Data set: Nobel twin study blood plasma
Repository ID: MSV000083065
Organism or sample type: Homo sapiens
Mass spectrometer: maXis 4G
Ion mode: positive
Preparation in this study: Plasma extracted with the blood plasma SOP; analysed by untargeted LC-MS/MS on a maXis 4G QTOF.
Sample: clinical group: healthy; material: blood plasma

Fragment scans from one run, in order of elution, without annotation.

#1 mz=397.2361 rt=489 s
intense, > 50 %: m/z 397.242
moderate, 15–50 %: m/z 395.219 184.079
faint, ≤ 15 %: m/z 379.255 367.138 307.275 294.176 291.051 288.212 239.100 213.052 210.971 193.083 183.072 161.132 137.069 109.027 79.055

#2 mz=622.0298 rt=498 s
intense, > 50 %: m/z 622.032
faint, ≤ 15 %: m/z 540.012 486.339 477.993 415.976 411.693 331.960 329.262 311.947 254.955 247.936 228.908 227.932 184.073 168.004 167.941 165.093 104.111

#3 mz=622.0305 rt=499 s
intense, > 50 %: m/z 622.029
moderate, 15–50 %: m/z 165.092
faint, ≤ 15 %: m/z 540.013 494.206 455.978 441.348 416.361 413.972 355.234 355.193 341.299 309.949 309.211 287.948 243.941 231.146 203.177 141.024

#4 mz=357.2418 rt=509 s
intense, > 50 %: m/z 357.241
faint, ≤ 15 %: m/z 355.284 355.233 350.797 339.219 315.159 313.217 299.269 277.809 255.063 251.245 208.852 203.109 184.074 163.146 120.068 119.088 85.064

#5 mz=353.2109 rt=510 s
intense, > 50 %: m/z 353.208
moderate, 15–50 %: m/z 184.074
faint, ≤ 15 %: m/z 351.260 351.214 343.282 323.937 315.164 306.217 305.285 277.186 274.927 264.272 230.138 224.172 169.036 166.089 137.057 88.032

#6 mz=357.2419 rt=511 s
intense, > 50 %: m/z 357.241
moderate, 15–50 %: m/z 355.236
faint, ≤ 15 %: m/z 355.289 341.249 320.978 319.265 271.078 231.172 230.144 223.211 185.126 167.112 149.052 145.974 141.091 137.059 102.054 89.041

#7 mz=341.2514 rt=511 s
intense, > 50 %: m/z 341.255
moderate, 15–50 %: m/z 293.201 197.135 157.104 141.074
faint, ≤ 15 %: m/z 322.279 307.000 287.053 253.209 240.086 199.112 175.150 171.121 147.046 145.100 121.108 86.059 79.055

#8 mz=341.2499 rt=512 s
intense, > 50 %: m/z 341.250
moderate, 15–50 %: m/z 267.214 199.147 185.137 157.102 143.087
faint, ≤ 15 %: m/z 326.249 271.176 259.171 199.112 186.135 171.113 169.100 163.002 129.071 117.071 81.070 79.056

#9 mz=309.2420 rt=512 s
intense, > 50 %: m/z 309.241
moderate, 15–50 %: m/z 207.117
faint, ≤ 15 %: m/z 307.221 303.243 303.121 299.733 295.197 293.257 247.146 235.029 212.906 207.897 179.143 165.093 143.086 138.979 81.069 77.005

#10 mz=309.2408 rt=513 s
intense, > 50 %: m/z 309.241
moderate, 15–50 %: m/z 307.259 277.020 221.134 109.101
faint, ≤ 15 %: m/z 302.191 285.103 267.193 226.023 225.133 213.127 207.107 197.141 175.115 140.062 126.981 125.135 81.067

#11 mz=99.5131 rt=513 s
intense, > 50 %: m/z 97.010 88.004
moderate, 15–50 %: m/z 99.514
faint, ≤ 15 %: m/z 89.505 78.518

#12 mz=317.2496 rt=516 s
intense, > 50 %: m/z 317.253
moderate, 15–50 %: m/z 285.221 95.088
faint, ≤ 15 %: m/z 267.217 234.952 213.171 201.129 177.125 174.104 159.117 157.102 147.120 131.082 124.979 122.971 105.072 99.079 95.052
